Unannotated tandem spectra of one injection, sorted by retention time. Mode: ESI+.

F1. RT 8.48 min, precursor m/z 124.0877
123.0780 8
124.0667 22
124.0886 100

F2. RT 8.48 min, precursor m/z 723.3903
521.2653 3
537.2018 5
555.2023 4
593.2582 5
611.2515 8
667.2429 3
667.3209 7
721.4065 4
721.4873 4
723.3934 100

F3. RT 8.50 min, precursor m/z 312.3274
94.9309 7
185.1229 6
189.1133 5
211.1250 6
215.2041 5
230.1365 7
293.2208 17
294.2146 6
310.3236 9
312.3238 100

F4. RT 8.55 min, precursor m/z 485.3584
93.0731 6
111.0803 9
243.2160 6
335.3515 7
384.3573 6
447.4289 6
469.3596 6
483.3148 8
483.3516 11
485.3629 100

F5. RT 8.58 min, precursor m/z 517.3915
139.0454 8
214.1860 8
222.1825 12
235.1299 9
237.1989 12
336.2339 12
428.9128 9
515.3033 10
515.3615 28
517.3860 100

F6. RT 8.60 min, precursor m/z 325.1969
139.1090 8
145.0941 6
244.2098 7
280.1992 5
307.1818 9
308.0605 10
309.2178 9
323.1865 10
323.2853 16
325.1990 100

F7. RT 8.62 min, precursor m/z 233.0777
217.0807 7
233.0791 100

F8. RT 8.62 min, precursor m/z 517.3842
102.0983 4
127.1078 5
191.0643 5
195.0932 7
238.1833 5
247.2398 5
429.3817 4
497.4387 4
515.3641 11
517.3788 100

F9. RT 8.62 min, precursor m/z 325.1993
95.0796 7
101.0605 8
193.1201 6
201.1516 9
233.8937 7
267.1307 6
269.1205 6
323.1439 10
323.2180 4
325.1953 100

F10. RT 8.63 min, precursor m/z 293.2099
95.0494 88
121.1081 89
135.1019 66
163.1092 82
165.1256 66
179.1369 77
193.1233 74
241.1688 100
275.1917 96
277.2154 66

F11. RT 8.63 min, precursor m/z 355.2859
95.0838 16
189.1133 11
209.2340 14
229.1323 15
254.2796 8
338.3191 24
338.3509 8
353.3218 9
353.3544 9
355.2823 100

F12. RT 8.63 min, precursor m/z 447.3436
139.1525 25
161.0886 23
165.0825 24
167.0240 23
231.1371 27
241.0247 24
389.1775 21
445.2353 39
445.3739 30
447.3412 100

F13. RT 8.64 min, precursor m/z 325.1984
116.1105 4
119.0785 8
121.1007 5
151.0916 5
171.1155 7
306.2323 6
309.1906 8
323.2805 6
323.3033 9
325.1975 100

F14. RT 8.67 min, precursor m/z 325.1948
109.1061 8
135.1188 7
156.9856 6
269.1174 6
306.2251 7
323.1448 10
323.1875 5
323.2787 11
323.2929 12
325.1906 100

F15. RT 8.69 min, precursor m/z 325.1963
95.0784 21
97.0645 100
123.1207 57
263.1931 76
285.8912 27
308.1776 41
308.2396 41
323.2458 83
323.2887 98

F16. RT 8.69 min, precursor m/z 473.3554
157.1633 13
197.1459 10
209.1266 12
298.2760 13
322.2969 11
331.2285 11
331.2539 15
471.2312 12
471.3092 100
473.3542 89

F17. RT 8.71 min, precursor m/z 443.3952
109.1045 47
167.0637 31
191.1686 33
302.2592 41
361.3016 41
407.3633 41
423.3797 38
425.3848 100
427.3372 50
443.3910 73

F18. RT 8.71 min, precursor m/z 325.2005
97.1021 10
132.9866 6
136.9979 6
163.1423 5
181.1232 11
249.0918 8
291.1905 5
323.2530 6
323.2990 18
325.1985 100

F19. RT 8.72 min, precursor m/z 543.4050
158.1204 12
158.1485 10
190.1173 14
213.1543 11
240.1866 10
291.1830 12
319.1754 17
526.2844 11
541.3381 15
543.4042 100

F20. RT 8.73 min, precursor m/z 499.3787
210.1833 5
213.1416 4
224.2000 8
242.1944 5
249.0574 5
261.2253 5
479.3320 8
479.4055 6
497.3224 100
497.3721 13

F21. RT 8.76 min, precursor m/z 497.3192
109.1034 7
179.1292 8
179.1468 7
213.1522 41
214.1537 10
224.1973 7
225.1989 7
258.2100 7
323.2939 26
497.3166 100

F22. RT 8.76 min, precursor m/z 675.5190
170.1489 7
209.0867 8
261.1491 7
310.1198 7
365.1268 18
389.2318 8
393.3074 16
672.4927 26
673.5123 49
675.5170 100

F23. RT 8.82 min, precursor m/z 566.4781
111.0509 18
226.1378 35
226.1844 64
227.1935 20
281.1970 18
284.2205 38
323.3010 53
548.5284 25
549.5547 18
566.4725 100

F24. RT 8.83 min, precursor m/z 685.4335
117.0967 11
129.0892 5
175.1442 5
176.1388 7
233.1663 10
291.1939 9
309.2050 6
383.2474 5
599.4464 6
685.4275 100

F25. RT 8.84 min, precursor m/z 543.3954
223.1745 8
260.1867 10
262.1576 8
279.2357 8
308.2225 9
447.3311 8
524.3560 9
540.4208 22
541.4412 13
543.3979 100

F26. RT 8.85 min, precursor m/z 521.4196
165.1181 50
185.1272 55
224.2006 100
239.1525 49
240.2338 40
242.2106 39
461.4016 42
462.3893 44
504.4255 41
519.4265 50

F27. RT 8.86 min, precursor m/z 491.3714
105.0756 14
177.1481 16
201.1301 14
213.1640 15
227.1747 15
277.1913 14
277.2281 15
488.3148 15
489.7962 14
491.3683 100

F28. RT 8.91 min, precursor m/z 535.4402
253.1833 100
254.1841 16
282.2790 25
298.2726 13
323.2576 16
323.2970 41
324.3053 17
518.4893 16
533.4097 20
533.4549 18

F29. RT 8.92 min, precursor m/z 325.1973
111.1167 100
144.1916 15
149.1322 79
199.0780 42
323.2005 56
323.2325 62
323.2669 68
323.2931 77
323.3129 81

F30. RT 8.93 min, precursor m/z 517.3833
119.0814 12
123.0778 14
233.2111 12
238.1737 9
239.1638 13
261.1509 10
281.2026 11
308.3327 12
345.2487 13
517.3782 100

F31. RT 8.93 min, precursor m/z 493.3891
159.1186 19
161.1436 20
163.0657 25
173.1184 20
213.1584 64
293.2393 23
295.2673 19
323.2855 43
478.4256 19
493.3936 100

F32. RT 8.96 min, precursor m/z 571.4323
143.1490 31
161.1322 29
240.2101 29
267.1302 26
296.2111 29
317.2046 42
337.0904 30
568.4113 49
569.4346 26
571.4346 100

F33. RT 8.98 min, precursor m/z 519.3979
93.0424 8
237.1195 8
238.1506 8
238.1790 16
246.2181 7
260.1405 8
490.2866 7
517.3877 21
517.4484 9
519.4020 100

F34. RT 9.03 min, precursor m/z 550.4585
173.1181 38
189.1152 54
195.1394 62
213.1626 22
237.2221 100
238.2271 39
277.2150 73
547.4233 29
548.4086 25
548.4546 30

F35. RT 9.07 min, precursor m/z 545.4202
95.0903 80
117.0944 91
171.1052 88
215.0969 76
215.1770 91
251.1657 100
320.2184 88
353.2784 100
453.3618 79
524.5299 72

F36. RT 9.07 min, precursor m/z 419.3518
96.0518 27
125.0628 35
153.0601 54
153.1200 33
154.0577 28
155.1277 28
223.1419 25
233.1886 33
315.3177 26
419.3465 100

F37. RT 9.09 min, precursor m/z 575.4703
161.1338 13
189.1153 16
277.2236 18
291.1947 16
295.2362 16
319.2258 13
457.3483 12
475.3740 13
573.4509 100
575.4645 40

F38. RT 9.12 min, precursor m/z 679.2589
168.1415 10
248.2001 10
337.0468 13
337.1052 100
338.0681 10
338.1147 11
365.0979 18
365.1366 87
366.1401 16
677.5495 22

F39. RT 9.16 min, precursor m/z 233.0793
233.0171 12
233.0826 100
233.1345 17
233.1726 8

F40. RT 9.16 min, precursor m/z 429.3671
114.0916 23
123.1137 20
124.0961 17
149.0593 15
165.0509 17
165.0918 100
173.0861 18
177.0946 31
180.1087 22
215.1493 14

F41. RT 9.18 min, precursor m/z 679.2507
242.2184 6
337.1092 52
338.0998 14
365.1334 100
366.1413 11
635.4302 5
676.4940 4
676.5247 7
677.4509 6
677.5352 8

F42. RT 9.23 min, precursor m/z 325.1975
125.0704 83
137.0983 73
176.0826 70
191.0961 79
213.0541 100
251.1354 55
269.1426 68
278.2477 68
279.2177 47
323.1883 38

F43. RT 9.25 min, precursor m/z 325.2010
200.1388 28
238.0627 88
263.2238 62
269.1144 100
307.2333 80

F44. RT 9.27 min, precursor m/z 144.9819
103.9599 14
119.9283 13
121.9354 14
121.9660 72
144.9805 100

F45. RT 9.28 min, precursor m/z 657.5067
97.0935 11
145.0594 10
239.1711 12
308.2673 12
319.3641 10
365.1264 11
655.3799 17
655.4438 11
655.5016 55
657.5048 100

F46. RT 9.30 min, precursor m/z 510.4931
99.0410 19
203.1372 21
208.1978 23
236.2421 100
252.1967 21
264.2514 31
264.2762 52
285.2032 24
492.4016 30
492.4796 67

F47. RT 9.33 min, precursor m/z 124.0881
123.0629 3
123.9630 4
124.0464 11
124.0874 100

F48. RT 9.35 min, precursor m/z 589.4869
117.0904 34
173.1260 16
175.1293 25
295.2626 49
296.2646 26
297.2585 18
335.2060 16
335.2594 100
571.4644 27
589.4783 64

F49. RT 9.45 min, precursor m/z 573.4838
123.1185 16
191.1662 12
195.1341 19
243.1667 12
277.2178 15
292.2365 14
295.2670 17
317.2074 17
337.1108 13
573.4872 100

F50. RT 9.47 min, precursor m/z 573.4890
177.1285 14
219.1841 15
261.1068 16
265.2562 16
295.2306 27
295.2610 28
297.2417 26
365.1268 18
497.4247 22
573.4961 100

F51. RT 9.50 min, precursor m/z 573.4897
95.0854 23
149.1320 23
195.1129 32
267.2376 22
308.2188 24
319.2271 49
337.0847 26
497.4417 27
570.2656 24
573.4843 100

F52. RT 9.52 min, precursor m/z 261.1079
159.0830 7
217.0954 8
245.1369 3
261.1108 100

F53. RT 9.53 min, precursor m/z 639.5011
183.1351 11
279.2275 17
296.1968 10
323.2859 19
325.1998 10
337.1047 15
338.1103 8
637.4255 9
637.5377 44
639.5007 100

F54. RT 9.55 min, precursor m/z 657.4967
109.0982 11
340.0552 9
365.1380 10
375.1853 10
413.3999 9
517.4186 10
655.4122 14
655.4572 13
655.4971 23
657.4954 100

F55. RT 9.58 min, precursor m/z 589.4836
119.0809 16
179.1461 45
180.1448 25
277.2163 67
295.2628 100
296.2357 19
296.2801 15
335.2581 67
336.2663 26
587.4737 25

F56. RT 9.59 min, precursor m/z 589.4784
179.1468 18
237.2200 15
277.2188 54
295.1980 13
295.2610 100
296.2719 13
335.2524 62
586.4393 12
587.4579 13
589.4794 37

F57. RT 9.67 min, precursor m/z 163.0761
105.0378 21
163.0754 100

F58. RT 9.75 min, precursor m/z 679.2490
277.2171 7
283.2698 9
323.2911 21
335.2076 9
335.2598 14
337.0994 41
338.1139 12
365.0888 10
365.1375 100
366.1370 17

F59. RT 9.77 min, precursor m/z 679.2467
99.0875 6
259.1973 5
323.2916 17
337.1042 57
338.1074 6
365.0349 8
365.1340 100
366.1429 28
367.1537 8
676.5997 8

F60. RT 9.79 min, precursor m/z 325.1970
168.0219 6
217.2031 11
269.0880 12
269.1498 5
279.1158 12
280.0170 4
307.1917 2
323.1559 6
325.1994 100

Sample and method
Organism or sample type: Homo sapiens
Acquired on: maXis
Study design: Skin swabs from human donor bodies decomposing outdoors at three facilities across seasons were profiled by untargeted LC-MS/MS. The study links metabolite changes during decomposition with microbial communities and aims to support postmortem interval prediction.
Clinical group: deceased
Extract: 80% methanol
Material: skin swab
Method: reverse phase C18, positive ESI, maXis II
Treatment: decomposition of donor body outdoors
Title: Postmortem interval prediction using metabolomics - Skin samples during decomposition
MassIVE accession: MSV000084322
